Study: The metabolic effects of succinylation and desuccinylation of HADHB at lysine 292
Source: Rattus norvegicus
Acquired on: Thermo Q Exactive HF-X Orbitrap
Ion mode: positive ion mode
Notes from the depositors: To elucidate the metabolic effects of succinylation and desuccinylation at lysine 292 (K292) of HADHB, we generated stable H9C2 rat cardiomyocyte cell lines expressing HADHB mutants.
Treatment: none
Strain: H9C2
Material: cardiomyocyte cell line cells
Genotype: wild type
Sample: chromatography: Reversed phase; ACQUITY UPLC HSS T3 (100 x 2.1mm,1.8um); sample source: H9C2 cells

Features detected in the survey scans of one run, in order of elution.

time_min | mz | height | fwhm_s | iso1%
8.39 | 83.0610 | 1.4e6 | 4 | -
8.40 | 876.6654 | 2.8e6 | 5 | 48
8.40 | 881.6185 | 1.7e6 | 5 | 52
8.40 | 897.5968 | 9.0e5 | 6 | 55
8.41 | 761.5929 | 1.9e6 | 18 | -
8.41 | 774.5971 | 1.4e6 | 8 | 41
8.42 | 832.6315 | 5.9e6 | 5 | 49
8.42 | 837.5899 | 5.2e6 | 6 | 43
8.42 | 853.5589 | 2.1e6 | 6 | 45
8.42 | 731.5651 | 9.2e5 | 5 | -
8.44 | 730.5725 | 2.2e6 | 6 | -
8.45 | 793.5659 | 9.6e6 | 6 | 43
8.45 | 686.5382 | 4.7e6 | 8 | 42
8.45 | 809.5289 | 3.3e6 | 7 | 38
8.46 | 765.5110 | 6.5e6 | 6 | 42
8.47 | 642.5158 | 6.8e6 | 12 | 35
8.47 | 772.6114 | 1.5e6 | 6 | 41
8.50 | 760.5896 | 4.4e6 | 12 | -
8.50 | 728.5919 | 1.9e6 | 6 | 40
8.50 | 77.8380 | 1.1e6 | 6 | -
8.51 | 721.4866 | 1.0e7 | 7 | 38
8.51 | 78.3887 | 1.1e6 | 7 | -
8.55 | 124.0868 | 9.6e6 | 5 | 6
8.58 | 932.7193 | 1.0e6 | 11 | 71
8.59 | 677.4570 | 7.7e6 | 8 | 38
8.59 | 787.6081 | 1.4e6 | 19 | -
8.60 | 684.5640 | 1.6e6 | 7 | 43
8.65 | 124.0868 | 8.9e6 | 3 | -
8.65 | 937.6776 | 9.9e5 | 13 | 54
8.66 | 146.1172 | 4.4e6 | 37 | -
8.68 | 413.2660 | 2.4e6 | 4 | 29
8.73 | 124.0868 | 4.2e6 | 2 | -
8.74 | 767.5818 | 9.9e6 | 3 | -
8.74 | 144.9824 | 8.8e6 | 4 | -
8.74 | 97.0763 | 8.7e6 | 8 | -
8.74 | 793.5633 | 8.7e6 | 2 | -
8.74 | 738.5430 | 8.0e6 | 3 | -
8.74 | 613.5087 | 7.5e6 | 4 | -
8.74 | 79.9902 | 6.9e6 | 2 | -
8.74 | 836.6140 | 6.3e6 | 3 | -
8.74 | 101.0716 | 6.3e6 | 4 | -
8.74 | 791.5840 | 6.1e6 | 2 | -
8.74 | 127.1233 | 5.9e6 | 3 | -
8.74 | 748.5863 | 3.9e6 | 6 | -
8.74 | 729.5845 | 3.8e6 | 5 | -
8.74 | 700.5564 | 3.7e6 | 3 | -
8.74 | 85.0765 | 2.8e6 | 2 | -
8.74 | 98.0716 | 2.7e6 | 2 | -
8.74 | 657.5309 | 2.3e6 | 2 | -
8.75 | 789.6247 | 1.1e7 | 6 | -
8.75 | 730.5320 | 9.1e6 | 6 | 33
8.75 | 731.6094 | 8.9e6 | 7 | -
8.75 | 718.5836 | 7.8e6 | 6 | 29
8.75 | 120.9663 | 7.4e6 | 4 | -
8.75 | 803.5469 | 7.1e6 | 3 | -
8.75 | 313.2354 | 6.7e6 | 8 | -
8.75 | 454.2925 | 6.5e6 | 4 | -
8.75 | 701.5621 | 6.2e6 | 7 | -
8.75 | 720.5407 | 5.9e6 | 7 | -
8.75 | 716.5622 | 5.2e6 | 6 | -
8.75 | 373.2355 | 3.8e6 | 6 | -
8.75 | 813.6807 | 3.1e6 | 7 | -
8.75 | 417.2615 | 2.9e6 | 5 | -
8.75 | 721.5595 | 2.4e6 | 5 | -
8.75 | 146.9805 | 2.3e6 | 22 | -
8.75 | 81.3932 | 1.5e6 | 5 | -
8.75 | 113.0711 | 1.3e6 | 7 | -
8.75 | 407.3866 | 1.2e6 | 5 | -
8.75 | 84.5105 | 1.1e6 | 6 | -
8.76 | 130.5330 | 1.1e7 | 4 | -
8.76 | 133.5301 | 1.1e7 | 4 | -
8.76 | 746.5623 | 8.9e6 | 5 | 63
8.76 | 207.0172 | 8.9e6 | 3 | -
8.76 | 154.0051 | 8.4e6 | 4 | -
8.76 | 140.9856 | 8.4e6 | 3 | -
8.76 | 114.5585 | 8.3e6 | 2 | -
8.76 | 164.0666 | 8.3e6 | 3 | -
8.76 | 102.5325 | 6.7e6 | 3 | -
8.76 | 744.5563 | 5.1e6 | 5 | 60
8.76 | 185.0216 | 5.0e6 | 3 | -
8.76 | 205.0171 | 4.8e6 | 4 | -
8.76 | 82.0229 | 4.6e6 | 4 | -
8.76 | 372.9629 | 4.3e6 | 2 | -
8.76 | 625.5162 | 4.3e6 | 3 | 47
8.76 | 167.0485 | 4.0e6 | 3 | -
8.76 | 704.5244 | 4.0e6 | 6 | -
8.76 | 241.0259 | 3.3e6 | 4 | -
8.76 | 241.0499 | 3.3e6 | 4 | -
8.76 | 308.0905 | 2.7e6 | 7 | -
8.76 | 270.2787 | 2.7e6 | 4 | -
8.76 | 208.0153 | 2.6e6 | 4 | -
8.76 | 599.5038 | 2.5e6 | 3 | -
8.76 | 417.3408 | 2.2e6 | 4 | -
8.76 | 148.0604 | 1.9e6 | 9 | -
8.76 | 78.1734 | 1.8e6 | 7 | -
8.76 | 106.5394 | 1.2e6 | 7 | -
8.78 | 98.0140 | 1.1e7 | 4 | -
8.78 | 118.0473 | 1.1e7 | 4 | -
8.78 | 104.0306 | 1.1e7 | 4 | -
8.78 | 133.0329 | 1.0e7 | 4 | -
8.78 | 153.9930 | 1.0e7 | 6 | -
8.78 | 183.0104 | 9.8e6 | 4 | -
8.78 | 99.5126 | 9.3e6 | 4 | -
8.78 | 157.9881 | 9.0e6 | 5 | -
8.78 | 180.0446 | 8.2e6 | 5 | -
8.78 | 198.0168 | 7.6e6 | 4 | -
8.78 | 766.5801 | 7.5e6 | 6 | -
8.78 | 121.0234 | 7.3e6 | 3 | -
8.78 | 184.0728 | 6.9e6 | 9 | -
8.78 | 401.7652 | 6.9e6 | 4 | 42
8.78 | 478.3283 | 6.1e6 | 4 | -
8.78 | 407.7548 | 6.0e6 | 8 | 56
8.78 | 358.3681 | 5.9e6 | 6 | -
8.78 | 776.5569 | 5.8e6 | 6 | 46
8.78 | 391.7799 | 5.6e6 | 4 | -
8.78 | 396.3315 | 5.2e6 | 19 | 26
8.78 | 706.6052 | 5.1e6 | 7 | -
8.78 | 689.5605 | 4.7e6 | 7 | -
8.78 | 702.5522 | 4.4e6 | 7 | -
8.78 | 100.5104 | 4.2e6 | 3 | -
8.78 | 778.5711 | 3.7e6 | 6 | -
8.78 | 502.2941 | 3.7e6 | 5 | -
8.78 | 99.5317 | 3.6e6 | 3 | -
8.78 | 420.7619 | 3.3e6 | 5 | -
8.78 | 412.7767 | 3.2e6 | 4 | -
8.78 | 402.7346 | 3.2e6 | 4 | -
8.78 | 237.9445 | 3.2e6 | 19 | -
8.78 | 394.7474 | 3.1e6 | 4 | -
8.78 | 496.3413 | 3.1e6 | 5 | -
8.78 | 358.2780 | 3.0e6 | 9 | -
8.78 | 143.9811 | 3.0e6 | 5 | -
8.78 | 339.2905 | 2.9e6 | 6 | -
8.78 | 399.2644 | 2.8e6 | 4 | -
8.78 | 341.3057 | 2.8e6 | 6 | -
8.78 | 154.9784 | 2.7e6 | 6 | -
8.78 | 522.3566 | 2.6e6 | 4 | -
8.78 | 438.2987 | 2.5e6 | 7 | -
8.78 | 172.9754 | 2.5e6 | 4 | -
8.78 | 413.7827 | 2.4e6 | 6 | -
8.78 | 389.7279 | 2.3e6 | 5 | -
8.78 | 84.5077 | 2.2e6 | 7 | -
8.78 | 89.5041 | 2.1e6 | 10 | -
8.78 | 675.5488 | 2.1e6 | 6 | -
8.78 | 195.0207 | 2.0e6 | 9 | -
8.78 | 124.5436 | 2.0e6 | 7 | -
8.78 | 195.0312 | 1.9e6 | 6 | -
8.78 | 445.4075 | 1.5e6 | 7 | -
8.79 | 748.5247 | 9.2e6 | 7 | -
8.79 | 344.2623 | 7.8e6 | 9 | 17
8.79 | 270.3154 | 4.7e6 | 5 | -
8.79 | 718.5312 | 3.1e6 | 6 | -
8.79 | 393.7397 | 2.9e6 | 7 | -
8.79 | 418.7481 | 2.4e6 | 4 | -
8.79 | 773.5895 | 2.3e6 | 4 | -
8.79 | 381.7421 | 2.2e6 | 4 | -
8.79 | 464.3136 | 2.0e6 | 5 | -
8.79 | 727.5474 | 2.0e6 | 4 | -
8.79 | 790.6232 | 1.7e6 | 6 | -
8.79 | 380.3367 | 1.7e6 | 10 | -
8.79 | 274.0917 | 1.7e6 | 5 | -
8.79 | 400.3426 | 1.6e6 | 7 | -
8.79 | 256.2996 | 1.6e6 | 7 | -
8.79 | 95.0608 | 1.6e6 | 10 | -
8.79 | 239.1056 | 1.3e6 | 6 | -
8.79 | 603.5343 | 1.2e6 | 4 | -
8.80 | 166.0861 | 3.9e6 | 23 | -
8.80 | 284.2950 | 2.4e6 | 10 | -
8.80 | 118.0653 | 1.8e6 | 43 | -
8.81 | 352.3068 | 7.7e6 | 24 | -
8.81 | 115.0159 | 5.0e6 | 7 | -
8.81 | 93.5041 | 2.6e6 | 8 | -
8.81 | 102.5095 | 1.7e6 | 6 | -
8.81 | 217.9794 | 1.7e6 | 7 | -
8.83 | 370.3540 | 3.9e6 | 19 | -
8.83 | 116.0155 | 3.2e6 | 8 | -
8.83 | 709.7943 | 2.6e6 | 7 | -
8.83 | 150.0051 | 2.5e6 | 16 | -
8.83 | 149.5055 | 2.2e6 | 16 | -
8.83 | 710.0776 | 2.1e6 | 7 | -
8.83 | 709.9354 | 2.0e6 | 6 | -
8.83 | 348.0705 | 1.8e6 | 12 | -
8.83 | 621.6974 | 1.6e6 | 9 | -
8.83 | 162.9842 | 1.2e6 | 7 | -
8.83 | 114.5190 | 1.2e6 | 6 | -
8.84 | 204.9949 | 7.4e6 | 13 | -
8.84 | 206.9913 | 3.9e6 | 10 | -
8.84 | 137.5297 | 3.2e6 | 34 | -
8.84 | 208.9909 | 2.9e6 | 13 | -
8.84 | 278.9711 | 2.4e6 | 16 | -
8.84 | 84.0580 | 1.5e6 | 18 | -
8.84 | 621.8222 | 1.5e6 | 5 | -
8.84 | 313.2740 | 1.1e6 | 5 | -
8.84 | 612.1814 | 9.9e5 | 8 | -
8.85 | 621.5726 | 4.0e6 | 4 | -
8.85 | 153.0771 | 1.2e6 | 33 | -
8.86 | 84.0812 | 7.4e6 | 9 | -
8.86 | 130.4921 | 6.4e6 | 49 | -
8.86 | 710.2198 | 1.5e6 | 7 | -
8.86 | 127.1117 | 9.8e5 | 4 | -
8.88 | 236.9568 | 3.4e6 | 30 | -
8.88 | 150.5055 | 2.9e6 | 19 | -
8.88 | 353.3092 | 1.9e6 | 28 | -
8.88 | 611.1826 | 1.4e6 | 9 | -
8.88 | 151.0966 | 1.3e6 | 6 | -
8.89 | 549.9663 | 1.5e6 | 17 | -
8.89 | 98.0606 | 1.2e6 | 9 | -
8.89 | 164.0422 | 1.0e6 | 7 | -
8.89 | 137.1324 | 9.9e5 | 7 | -
8.90 | 140.0109 | 1.1e7 | 36 | -
8.90 | 307.5103 | 2.2e6 | 13 | -
8.90 | 115.0869 | 1.9e6 | 27 | -
8.90 | 186.1182 | 1.1e6 | 6 | -
8.91 | 110.0105 | 2.9e6 | 8 | -
8.91 | 217.1593 | 1.2e6 | 7 | -
8.91 | 537.1656 | 9.4e5 | 5 | -
8.93 | 238.9524 | 1.1e6 | 14 | -
8.94 | 591.9810 | 5.4e6 | 25 | -
8.94 | 881.6605 | 4.7e6 | 10 | -
8.94 | 380.3091 | 1.4e6 | 12 | -
8.94 | 142.0262 | 1.4e6 | 55 | -
8.94 | 136.0757 | 9.9e5 | 10 | -
8.95 | 147.0307 | 3.7e6 | 34 | -
8.95 | 193.0062 | 2.4e6 | 26 | -
8.95 | 126.0219 | 1.2e6 | 26 | -
8.96 | 110.0275 | 5.1e6 | 16 | -
8.96 | 215.9812 | 3.1e6 | 29 | -
8.96 | 218.9847 | 2.8e6 | 40 | -
8.98 | 83.0634 | 2.0e6 | 9 | -
8.99 | 102.1154 | 4.9e6 | 18 | -
8.99 | 621.4396 | 1.4e6 | 4 | -
8.99 | 592.9865 | 1.1e6 | 7 | -
8.99 | 110.0053 | 9.8e5 | 10 | -
9.00 | 364.4797 | 4.0e6 | 19 | 28
9.00 | 86.0605 | 2.8e6 | 26 | -
9.00 | 196.0275 | 9.6e5 | 9 | -
9.01 | 549.9732 | 1.2e6 | 11 | -
9.01 | 112.0228 | 1.1e6 | 7 | -
9.03 | 138.4953 | 7.6e6 | 22 | -
9.03 | 116.5243 | 5.0e6 | 36 | -
9.03 | 145.0350 | 4.8e6 | 34 | -
9.03 | 110.0114 | 4.3e6 | 12 | -
9.04 | 213.9826 | 7.9e6 | 29 | -
9.04 | 114.5256 | 3.5e6 | 28 | -
9.04 | 199.9753 | 1.9e6 | 22 | -
9.04 | 277.9707 | 1.4e6 | 22 | -
9.04 | 233.9598 | 1.0e6 | 33 | -
9.05 | 137.9879 | 1.9e6 | 35 | -
9.05 | 119.0254 | 1.5e6 | 25 | -
9.05 | 684.1979 | 1.1e6 | 15 | -
9.06 | 169.9774 | 8.1e6 | 35 | -
9.06 | 238.0274 | 7.8e6 | 33 | -
9.06 | 77.9993 | 2.8e6 | 23 | -
9.06 | 329.9351 | 2.2e6 | 30 | -
9.06 | 621.1902 | 1.9e6 | 7 | -
9.06 | 163.1411 | 1.1e6 | 6 | -
9.06 | 163.0469 | 1.0e6 | 29 | -
9.06 | 95.0608 | 1.0e6 | 19 | -
9.08 | 146.0194 | 6.4e6 | 46 | -
9.08 | 105.5202 | 4.8e6 | 21 | -
9.08 | 296.9258 | 4.5e6 | 28 | -
9.08 | 370.9624 | 3.0e6 | 23 | -
9.09 | 97.5147 | 7.6e6 | 29 | -
9.09 | 99.0144 | 6.5e6 | 31 | -
9.09 | 165.9829 | 4.4e6 | 35 | -
9.09 | 119.5232 | 2.9e6 | 24 | -
9.09 | 174.9533 | 2.7e6 | 34 | -
9.09 | 232.9612 | 1.7e6 | 28 | -
9.09 | 85.0891 | 1.5e6 | 19 | -
9.09 | 138.9967 | 1.3e6 | 13 | -
9.09 | 724.5233 | 9.3e5 | 4 | -
9.10 | 88.5095 | 8.2e6 | 27 | -
9.10 | 110.0119 | 4.6e6 | 20 | -
9.10 | 150.0565 | 3.2e6 | 25 | -
9.10 | 93.6023 | 1.7e6 | 24 | -
9.10 | 194.0217 | 1.6e6 | 26 | -
9.10 | 270.9334 | 1.3e6 | 16 | -
9.10 | 109.7197 | 1.0e6 | 5 | -
9.10 | 440.0876 | 9.7e5 | 19 | -
9.11 | 90.0090 | 6.1e6 | 25 | -
9.11 | 206.0404 | 4.8e6 | 55 | -
9.11 | 110.0136 | 4.6e6 | 5 | -
9.11 | 125.5297 | 2.8e6 | 33 | -
9.11 | 126.5348 | 1.7e6 | 22 | -
9.11 | 166.9545 | 9.7e5 | 4 | -
9.13 | 181.9780 | 2.9e6 | 36 | -
9.14 | 297.9267 | 1.2e6 | 16 | -
9.14 | 195.0205 | 1.0e6 | 4 | -
9.14 | 239.0303 | 8.9e5 | 5 | -
9.15 | 80.0500 | 9.7e6 | 25 | 8
9.15 | 171.9928 | 1.6e6 | 24 | -
9.15 | 99.0105 | 1.2e6 | 19 | -
9.15 | 199.0391 | 1.1e6 | 11 | -
9.15 | 166.0226 | 1.1e6 | 15 | -
9.15 | 148.0601 | 1.1e6 | 12 | -
9.15 | 371.1006 | 9.7e5 | 7 | -
9.15 | 128.1075 | 9.4e5 | 10 | -
9.15 | 401.3414 | 9.1e5 | 5 | -
9.16 | 172.9567 | 8.2e6 | 42 | -
9.16 | 332.9340 | 2.5e6 | 28 | -
9.16 | 202.0157 | 2.4e6 | 20 | -
9.16 | 208.0697 | 2.0e6 | 16 | -
9.16 | 154.0047 | 1.0e6 | 26 | -
9.16 | 367.8910 | 9.3e5 | 18 | -
9.16 | 149.9882 | 9.3e5 | 6 | -
9.16 | 187.0646 | 9.2e5 | 10 | -
9.17 | 122.0251 | 1.3e6 | 10 | -
9.17 | 241.0019 | 1.2e6 | 13 | -
9.17 | 125.0356 | 1.1e6 | 9 | -
9.19 | 167.9983 | 4.3e6 | 43 | -
9.19 | 160.9838 | 1.1e6 | 10 | -
9.19 | 281.0223 | 1.1e6 | 24 | -
9.19 | 201.9862 | 1.0e6 | 18 | -
9.19 | 111.5372 | 9.6e5 | 15 | -
9.20 | 215.0112 | 8.7e6 | 34 | -
9.20 | 110.0130 | 3.0e6 | 8 | -
9.20 | 252.9669 | 1.5e6 | 27 | -
9.20 | 128.9507 | 1.0e6 | 10 | -
9.20 | 307.0830 | 9.5e5 | 21 | -
9.21 | 153.0110 | 8.1e6 | 40 | -
9.21 | 132.5364 | 1.1e6 | 21 | -
9.21 | 163.1241 | 9.2e5 | 19 | -
9.21 | 75.0576 | 9.1e5 | 10 | -
9.21 | 96.9614 | 9.0e5 | 13 | -
9.23 | 139.4971 | 2.2e6 | 16 | -
9.25 | 187.0166 | 1.9e6 | 22 | -
9.25 | 186.1186 | 1.2e6 | 8 | -
9.25 | 141.0143 | 1.0e6 | 28 | -
9.25 | 519.1419 | 1.0e6 | 4 | -
9.26 | 112.9673 | 1.2e6 | 31 | -
9.26 | 128.0423 | 1.2e6 | 40 | -
9.28 | 83.0634 | 1.4e6 | 17 | -
9.30 | 143.0399 | 2.3e6 | 38 | -
9.30 | 172.1333 | 1.0e6 | 12 | -
9.30 | 253.9630 | 9.4e5 | 28 | -
9.30 | 239.0112 | 9.1e5 | 28 | -
9.32 | 185.0500 | 1.5e6 | 27 | -
9.35 | 84.0812 | 9.8e6 | 20 | -
9.35 | 80.0500 | 8.6e6 | 11 | -
9.35 | 165.9942 | 2.9e6 | 32 | -
9.35 | 227.0599 | 2.6e6 | 30 | -
9.36 | 228.1955 | 9.4e5 | 33 | -
9.38 | 115.5221 | 2.5e6 | 23 | -
9.38 | 294.9774 | 2.2e6 | 36 | -
9.39 | 129.9925 | 1.1e6 | 14 | -
9.43 | 197.0221 | 1.5e6 | 39 | -
9.44 | 96.0449 | 1.1e6 | 35 | -
9.46 | 610.1862 | 2.5e6 | 52 | -
9.53 | 110.0313 | 1.3e6 | 8 | -
9.56 | 84.0812 | 1.1e7 | 11 | -
9.58 | 85.0765 | 8.8e6 | 3 | -
9.58 | 101.0715 | 3.9e6 | 4 | -
9.58 | 75.0572 | 1.2e6 | 15 | -
9.63 | 684.1980 | 1.0e6 | 20 | -
9.70 | 80.0500 | 8.3e6 | 26 | -
9.73 | 155.9678 | 9.3e5 | 28 | -
